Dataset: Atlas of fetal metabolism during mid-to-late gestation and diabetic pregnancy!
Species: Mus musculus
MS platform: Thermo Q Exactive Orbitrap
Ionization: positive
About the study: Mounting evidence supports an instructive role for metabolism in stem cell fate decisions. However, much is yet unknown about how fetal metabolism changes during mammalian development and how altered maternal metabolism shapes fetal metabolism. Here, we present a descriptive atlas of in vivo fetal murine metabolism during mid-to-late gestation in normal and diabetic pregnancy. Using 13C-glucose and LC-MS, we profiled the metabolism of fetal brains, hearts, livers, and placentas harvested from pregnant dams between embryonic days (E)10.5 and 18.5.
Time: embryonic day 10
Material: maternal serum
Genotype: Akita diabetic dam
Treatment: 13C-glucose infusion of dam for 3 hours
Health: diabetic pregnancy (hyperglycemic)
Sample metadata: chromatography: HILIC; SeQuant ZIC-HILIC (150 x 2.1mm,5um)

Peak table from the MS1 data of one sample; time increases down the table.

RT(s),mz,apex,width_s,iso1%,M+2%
1360,197.0084,1.6e4,207,-,-
1360,183.0974,1.0e4,282,-,-
1360,219.9886,9.9e3,289,-,-
1360,269.0101,7.7e3,218,-,-
1360,290.0338,6.4e3,246,-,-
1363,123.0402,1.9e5,321,11,14
1363,122.0062,9.3e4,299,11,12
1363,120.9722,7.2e4,303,-,-
1363,163.0324,2.7e4,296,-,-
1363,137.9835,2.5e4,296,-,-
1363,223.9859,2.4e4,246,-,-
1363,162.9287,2.1e4,300,-,-
1363,202.9212,1.6e4,296,-,-
1363,267.9756,1.5e4,243,-,-
1363,239.9636,1.3e4,214,-,-
1363,82.0142,1.2e4,296,-,-
1363,221.0226,1.1e4,275,-,-
1363,291.0676,1.1e4,185,-,-
1363,237.9866,9.8e3,157,-,-
1363,179.0272,9.7e3,271,-,-
1363,181.0304,9.5e3,189,-,-
1363,96.9575,9.1e3,289,-,-
1363,184.0563,7.4e3,100,-,-
1363,289.9572,6.8e3,278,-,-
1363,261.9452,6.6e3,268,-,-
1363,145.0968,5.4e3,314,-,-
1367,275.0900,3.7e4,192,-,-
1367,274.0560,3.1e4,242,-,-
1367,135.0664,2.4e4,209,-,-
1367,198.0967,2.4e4,237,-,-
1367,130.0497,1.5e4,177,-,-
1370,212.1259,3.9e4,41,-,-
1370,212.0583,3.6e4,37,-,-
1370,256.0581,3.3e4,41,-,-
1370,438.3774,2.1e4,16,-,-
1370,212.0326,1.4e4,51,-,-
1370,212.0742,1.2e4,62,-,-
1370,268.1030,9.7e3,75,-,-
1373,279.1582,3.5e5,16,14,-
1373,290.2679,2.5e5,13,16,-
